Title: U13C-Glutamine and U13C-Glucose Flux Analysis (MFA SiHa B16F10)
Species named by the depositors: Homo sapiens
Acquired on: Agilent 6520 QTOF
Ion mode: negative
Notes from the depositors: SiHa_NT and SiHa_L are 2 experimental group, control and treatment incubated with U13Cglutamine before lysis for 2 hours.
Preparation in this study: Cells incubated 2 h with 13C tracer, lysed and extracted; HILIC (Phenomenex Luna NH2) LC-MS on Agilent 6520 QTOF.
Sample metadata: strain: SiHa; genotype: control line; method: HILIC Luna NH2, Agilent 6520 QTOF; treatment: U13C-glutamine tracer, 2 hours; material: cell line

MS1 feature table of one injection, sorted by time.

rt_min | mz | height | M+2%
29.95 | 889.578 | 1.6e3 | 27
29.97 | 794.560 | 1.0e3 | -
29.98 | 233.046 | 1.7e3 | -
29.98 | 192.070 | 1.3e3 | -
30.00 | 194.902 | 1.5e3 | -
30.00 | 270.879 | 1.5e3 | -
30.02 | 870.622 | 3.2e3 | -
30.03 | 395.867 | 1.7e3 | -
30.05 | 194.937 | 2.5e3 | -
30.05 | 294.889 | 1.3e3 | -
30.05 | 795.311 | 1.3e3 | -
30.05 | 443.127 | 1.2e3 | -
30.07 | 150.936 | 9.9e2 | -
30.08 | 820.583 | 2.1e3 | -
30.08 | 443.132 | 1.1e3 | -
30.08 | 196.904 | 1.0e3 | -
30.10 | 356.995 | 1.5e3 | -
30.10 | 192.069 | 1.3e3 | -
30.10 | 138.937 | 1.1e3 | -
30.12 | 831.283 | 1.8e3 | -
30.13 | 286.101 | 9.3e2 | -
30.15 | 306.076 | 2.1e3 | -
30.15 | 845.621 | 1.8e3 | -
30.15 | 120.037 | 1.5e3 | -
30.15 | 195.032 | 1.4e3 | -
30.15 | 442.136 | 1.1e3 | -
30.15 | 361.190 | 9.7e2 | -
30.20 | 793.309 | 3.1e3 | -
30.20 | 249.030 | 1.9e3 | -
30.20 | 312.983 | 1.0e3 | -
30.22 | 285.049 | 2.2e3 | -
30.22 | 214.913 | 1.1e3 | -
30.23 | 829.285 | 2.4e3 | -
30.23 | 177.039 | 1.7e3 | -
30.25 | 330.990 | 9.4e2 | -
30.27 | 211.077 | 2.3e3 | -
30.27 | 249.032 | 1.9e3 | -
30.27 | 389.307 | 1.3e3 | -
30.27 | 291.099 | 1.3e3 | -
30.27 | 209.069 | 1.1e3 | -
30.28 | 794.311 | 2.1e3 | -
30.28 | 194.933 | 1.9e3 | -
30.32 | 325.032 | 1.7e3 | -
30.33 | 844.606 | 3.2e3 | -
30.33 | 761.579 | 1.6e3 | -
30.35 | 287.910 | 1.1e3 | -
30.35 | 277.124 | 1.1e3 | -
30.38 | 194.938 | 1.6e3 | -
30.38 | 762.574 | 1.1e3 | -
30.38 | 195.033 | 1.0e3 | -
30.40 | 726.577 | 2.6e3 | -
30.40 | 465.158 | 1.7e3 | -
30.40 | 194.903 | 1.1e3 | -
30.40 | 635.210 | 1.0e3 | -
30.42 | 763.561 | 1.8e3 | -
30.45 | 318.148 | 1.3e3 | -
30.45 | 272.100 | 1.1e3 | -
30.45 | 168.965 | 9.6e2 | -
30.47 | 177.041 | 1.9e3 | -
30.47 | 764.552 | 1.2e3 | -
30.47 | 752.566 | 1.0e3 | -
30.50 | 209.067 | 1.0e3 | -
30.52 | 822.587 | 1.6e3 | -
30.52 | 409.240 | 1.1e3 | -
30.52 | 434.971 | 9.9e2 | -
30.53 | 407.159 | 9.4e2 | -
30.55 | 306.075 | 1.7e3 | -
30.57 | 234.923 | 2.0e3 | -
30.57 | 821.591 | 1.1e3 | -
30.57 | 214.914 | 1.0e3 | -
30.57 | 318.889 | 9.8e2 | -
30.60 | 294.888 | 1.1e3 | -
30.65 | 270.882 | 1.3e3 | -
30.65 | 264.008 | 1.1e3 | -
30.67 | 194.931 | 1.9e3 | -
30.67 | 463.323 | 1.1e3 | -
30.67 | 312.983 | 9.9e2 | -
30.68 | 820.594 | 1.9e3 | -
30.70 | 727.568 | 1.4e3 | -
30.72 | 874.657 | 2.5e3 | -
30.73 | 195.032 | 1.4e3 | -
30.75 | 249.026 | 1.8e3 | -
30.75 | 253.021 | 1.4e3 | -
30.75 | 312.901 | 1.1e3 | -
30.77 | 872.674 | 2.7e3 | -
30.77 | 752.577 | 1.0e3 | -
30.77 | 267.145 | 9.6e2 | -
30.78 | 442.138 | 1.4e3 | -
30.78 | 267.148 | 1.1e3 | -
30.80 | 361.184 | 9.2e2 | -
30.82 | 291.097 | 1.0e3 | -
30.82 | 720.496 | 9.6e2 | -
30.83 | 235.181 | 1.5e3 | -
30.83 | 270.881 | 1.3e3 | -
30.83 | 264.004 | 1.2e3 | -
30.83 | 150.934 | 1.0e3 | -
30.85 | 997.014 | 1.3e3 | -
30.85 | 1176.229 | 1.0e3 | -
30.85 | 691.974 | 9.6e2 | -
30.85 | 1030.013 | 9.6e2 | -
30.87 | 465.151 | 1.5e3 | -
30.87 | 334.143 | 1.2e3 | -
30.87 | 261.058 | 1.1e3 | -
30.88 | 294.893 | 1.0e3 | -
30.90 | 264.008 | 1.3e3 | -
30.90 | 192.903 | 1.2e3 | -
30.90 | 138.937 | 9.8e2 | -
30.92 | 875.658 | 1.1e3 | -
30.93 | 352.856 | 1.6e3 | -
30.93 | 326.030 | 9.3e2 | -
30.95 | 436.969 | 1.5e3 | -
31.00 | 850.610 | 1.2e3 | -
31.02 | 389.308 | 1.5e3 | -
31.02 | 194.903 | 1.2e3 | -
31.03 | 194.938 | 2.2e3 | -
31.03 | 195.036 | 9.3e2 | -
31.05 | 253.020 | 1.8e3 | -
31.08 | 285.046 | 2.2e3 | -
31.08 | 845.637 | 1.3e3 | -
31.08 | 822.586 | 1.2e3 | -
31.10 | 463.319 | 1.0e3 | -
31.10 | 261.054 | 9.6e2 | -
31.18 | 274.880 | 1.0e3 | -
31.20 | 249.031 | 2.1e3 | -
31.20 | 194.938 | 2.0e3 | -
31.25 | 249.027 | 1.9e3 | -
31.25 | 475.841 | 1.8e3 | -
31.27 | 338.896 | 1.5e3 | -
31.28 | 235.180 | 1.7e3 | -
31.28 | 294.890 | 1.0e3 | -
31.28 | 318.886 | 9.3e2 | -
31.30 | 194.934 | 2.1e3 | -
31.30 | 463.324 | 1.2e3 | -
31.30 | 746.530 | 1.0e3 | -
31.32 | 875.642 | 1.1e3 | -
31.33 | 327.021 | 9.7e2 | -
31.35 | 253.018 | 1.7e3 | -
31.38 | 325.028 | 1.9e3 | -
31.42 | 845.644 | 1.1e3 | -
31.42 | 519.112 | 9.7e2 | -
31.43 | 194.931 | 2.0e3 | -
31.45 | 356.994 | 1.4e3 | -
31.45 | 764.529 | 1.2e3 | -
31.45 | 746.520 | 1.1e3 | -
31.45 | 727.551 | 1.1e3 | -
31.47 | 255.233 | 2.7e3 | -
31.47 | 442.135 | 1.3e3 | -
31.48 | 635.208 | 1.1e3 | -
31.50 | 194.904 | 1.2e3 | -
31.52 | 291.100 | 1.2e3 | -
31.52 | 412.822 | 1.2e3 | -
31.53 | 194.937 | 2.0e3 | -
31.53 | 821.591 | 1.1e3 | -
31.53 | 407.159 | 9.3e2 | -
31.55 | 849.610 | 3.1e3 | -
31.55 | 435.082 | 1.3e3 | -
31.58 | 326.030 | 1.1e3 | -
31.60 | 334.143 | 1.2e3 | -
31.67 | 364.889 | 1.0e3 | -
31.68 | 253.019 | 1.8e3 | -
31.68 | 875.628 | 9.8e2 | -
31.70 | 274.054 | 1.0e3 | -
31.73 | 406.159 | 1.8e3 | -
31.73 | 392.290 | 1.7e3 | -
31.73 | 723.511 | 1.4e3 | -
31.73 | 214.912 | 9.4e2 | -
31.77 | 338.893 | 1.2e3 | -
31.78 | 234.923 | 1.8e3 | -
31.78 | 370.868 | 1.2e3 | -
31.82 | 338.898 | 1.4e3 | -
31.83 | 465.157 | 1.3e3 | -
31.85 | 722.513 | 2.1e3 | -
31.85 | 822.583 | 9.5e2 | -
31.88 | 233.046 | 1.5e3 | -
31.90 | 728.557 | 2.5e3 | -
31.93 | 249.032 | 2.2e3 | -
31.93 | 120.038 | 1.7e3 | -
31.93 | 194.904 | 1.2e3 | -
31.93 | 749.531 | 9.6e2 | -
31.95 | 291.100 | 9.5e2 | -
31.98 | 270.881 | 1.3e3 | -
31.98 | 766.537 | 1.1e3 | -
32.00 | 534.808 | 1.2e3 | -
32.00 | 272.101 | 9.8e2 | -
32.00 | 274.879 | 9.8e2 | -
32.03 | 748.528 | 1.7e3 | -
32.03 | 412.824 | 9.7e2 | -
32.05 | 436.969 | 1.1e3 | -
32.05 | 519.109 | 1.0e3 | -
32.07 | 334.144 | 1.2e3 | -
32.08 | 186.973 | 1.3e3 | -
32.08 | 967.998 | 1.2e3 | -
32.08 | 141.014 | 1.1e3 | -
32.08 | 171.138 | 1.1e3 | -
32.10 | 286.099 | 1.1e3 | -
32.13 | 443.131 | 1.8e3 | -
32.13 | 729.560 | 1.3e3 | -
32.15 | 264.005 | 9.5e2 | -
32.20 | 156.947 | 2.2e3 | -
32.20 | 790.557 | 1.8e3 | -
32.22 | 194.933 | 1.7e3 | -
32.23 | 792.546 | 2.1e3 | -
32.25 | 329.093 | 9.7e2 | -
32.27 | 326.029 | 1.1e3 | -
32.27 | 293.891 | 1.1e3 | -
32.28 | 793.547 | 1.4e3 | -
32.28 | 270.884 | 1.3e3 | -
32.28 | 253.021 | 1.2e3 | -
32.28 | 356.997 | 1.1e3 | -
32.28 | 327.029 | 9.9e2 | -
32.33 | 143.110 | 9.3e2 | -
32.37 | 249.030 | 2.0e3 | -
32.37 | 599.232 | 1.4e3 | -
32.37 | 209.069 | 1.0e3 | -
32.38 | 337.898 | 2.0e3 | -
32.38 | 235.181 | 1.4e3 | -
32.38 | 442.134 | 1.2e3 | -
32.42 | 214.909 | 9.9e2 | -
32.43 | 261.056 | 1.1e3 | -
32.48 | 270.885 | 1.0e3 | -
32.50 | 234.923 | 1.9e3 | -
32.50 | 816.575 | 1.6e3 | -
32.53 | 174.057 | 1.5e3 | -
32.57 | 194.933 | 1.9e3 | -
32.58 | 270.882 | 1.3e3 | -
32.58 | 209.069 | 1.2e3 | -
32.60 | 778.572 | 1.5e3 | -
32.62 | 318.148 | 1.0e3 | -
32.62 | 120.035 | 9.7e2 | -
32.62 | 291.098 | 9.5e2 | -
32.63 | 465.160 | 1.6e3 | -
32.63 | 356.993 | 1.4e3 | -
32.63 | 442.135 | 1.1e3 | -
32.65 | 156.946 | 2.0e3 | -
32.65 | 285.048 | 2.0e3 | -
32.70 | 289.059 | 2.1e3 | -
32.75 | 150.936 | 1.0e3 | -
32.80 | 255.233 | 2.7e3 | -
32.82 | 873.668 | 1.4e3 | -
32.83 | 233.045 | 2.3e3 | -
32.83 | 392.291 | 1.7e3 | -
32.85 | 874.643 | 1.3e3 | -
32.85 | 192.902 | 1.1e3 | -
32.85 | 261.059 | 9.6e2 | -
32.88 | 872.660 | 1.5e3 | -
32.90 | 249.030 | 2.4e3 | -
32.95 | 285.046 | 2.1e3 | -
32.97 | 192.069 | 1.3e3 | -
32.98 | 325.029 | 1.8e3 | -
32.98 | 272.102 | 9.4e2 | -
33.00 | 255.231 | 2.3e3 | -
33.02 | 274.882 | 9.4e2 | -
33.05 | 177.041 | 2.0e3 | -
33.07 | 334.141 | 1.1e3 | -
33.08 | 397.863 | 1.2e3 | -
33.10 | 334.145 | 9.9e2 | -
33.12 | 716.524 | 9.9e2 | -
33.15 | 849.620 | 1.1e3 | -
33.17 | 209.068 | 9.7e2 | -
33.17 | 291.100 | 9.4e2 | -
33.20 | 465.154 | 1.6e3 | -
33.23 | 120.037 | 1.5e3 | -
33.25 | 742.539 | 1.3e3 | -
33.28 | 192.072 | 1.0e3 | -
33.32 | 212.076 | 1.0e3 | -
33.33 | 338.896 | 1.5e3 | -
33.35 | 272.102 | 9.9e2 | -
33.37 | 177.043 | 1.9e3 | -
33.40 | 249.029 | 1.9e3 | -
33.42 | 465.153 | 1.4e3 | -
33.42 | 209.064 | 9.3e2 | -
33.43 | 847.629 | 1.4e3 | -
33.43 | 176.979 | 9.6e2 | -
33.45 | 356.995 | 1.5e3 | -
33.47 | 253.019 | 1.7e3 | -
33.47 | 233.048 | 1.4e3 | -
33.50 | 389.309 | 1.2e3 | -
33.52 | 844.594 | 1.0e3 | -
33.53 | 766.539 | 1.6e3 | -
33.58 | 306.075 | 1.3e3 | -
33.60 | 332.270 | 1.3e3 | -
33.62 | 406.161 | 1.5e3 | -
33.62 | 847.636 | 1.2e3 | -
33.62 | 291.103 | 9.5e2 | -
33.63 | 261.054 | 1.1e3 | -
33.67 | 249.033 | 2.3e3 | -
33.70 | 192.902 | 9.8e2 | -
33.72 | 465.165 | 1.7e3 | -
33.75 | 211.077 | 2.0e3 | -
33.75 | 744.547 | 1.0e3 | -
33.75 | 456.828 | 9.3e2 | -
33.83 | 847.641 | 1.2e3 | -
33.85 | 270.881 | 1.4e3 | -
33.87 | 334.142 | 9.9e2 | -
33.87 | 418.077 | 9.3e2 | -
33.92 | 325.029 | 1.8e3 | -
33.93 | 397.864 | 1.0e3 | -
33.93 | 414.872 | 9.6e2 | -
33.97 | 132.936 | 1.4e3 | -
33.98 | 409.240 | 1.1e3 | -
34.00 | 456.831 | 1.0e3 | -
34.02 | 406.157 | 1.7e3 | -
34.02 | 177.041 | 1.6e3 | -
34.02 | 873.672 | 1.2e3 | -
34.03 | 186.972 | 1.2e3 | -
34.08 | 338.897 | 1.4e3 | -
34.08 | 332.271 | 1.1e3 | -
34.10 | 465.155 | 1.5e3 | -
34.10 | 192.069 | 1.2e3 | -
34.12 | 234.922 | 1.4e3 | -
34.12 | 306.074 | 1.1e3 | -
34.12 | 212.076 | 1.0e3 | -
34.13 | 289.062 | 1.9e3 | -
34.13 | 209.067 | 1.0e3 | -
34.13 | 261.058 | 1.0e3 | -
34.15 | 600.233 | 9.6e2 | -
34.18 | 291.097 | 1.1e3 | -
34.20 | 397.860 | 9.5e2 | -
34.23 | 356.993 | 1.6e3 | -
34.25 | 249.029 | 2.1e3 | -
34.27 | 306.079 | 1.2e3 | -
34.30 | 141.014 | 1.2e3 | -
34.32 | 270.881 | 1.3e3 | -
34.37 | 233.046 | 1.6e3 | -
34.40 | 235.180 | 1.6e3 | -
34.43 | 397.864 | 1.1e3 | -
34.47 | 465.157 | 1.6e3 | -
34.48 | 249.032 | 2.4e3 | -
34.48 | 289.062 | 1.8e3 | -
34.48 | 134.973 | 1.0e3 | -
34.50 | 194.934 | 1.8e3 | -
34.58 | 253.016 | 1.6e3 | -
34.60 | 156.949 | 1.6e3 | -
34.62 | 291.099 | 1.1e3 | -
34.63 | 326.033 | 1.5e3 | -
34.65 | 289.059 | 1.8e3 | -
34.65 | 326.028 | 1.4e3 | -
34.67 | 285.045 | 1.6e3 | -
34.72 | 261.059 | 9.5e2 | -
34.73 | 844.619 | 1.9e3 | -
34.73 | 465.162 | 1.4e3 | -
34.73 | 327.027 | 1.1e3 | -
34.75 | 274.050 | 9.3e2 | -
34.77 | 227.202 | 1.5e3 | -
34.82 | 334.141 | 9.3e2 | -
34.85 | 156.946 | 1.6e3 | -
34.88 | 406.159 | 1.7e3 | -
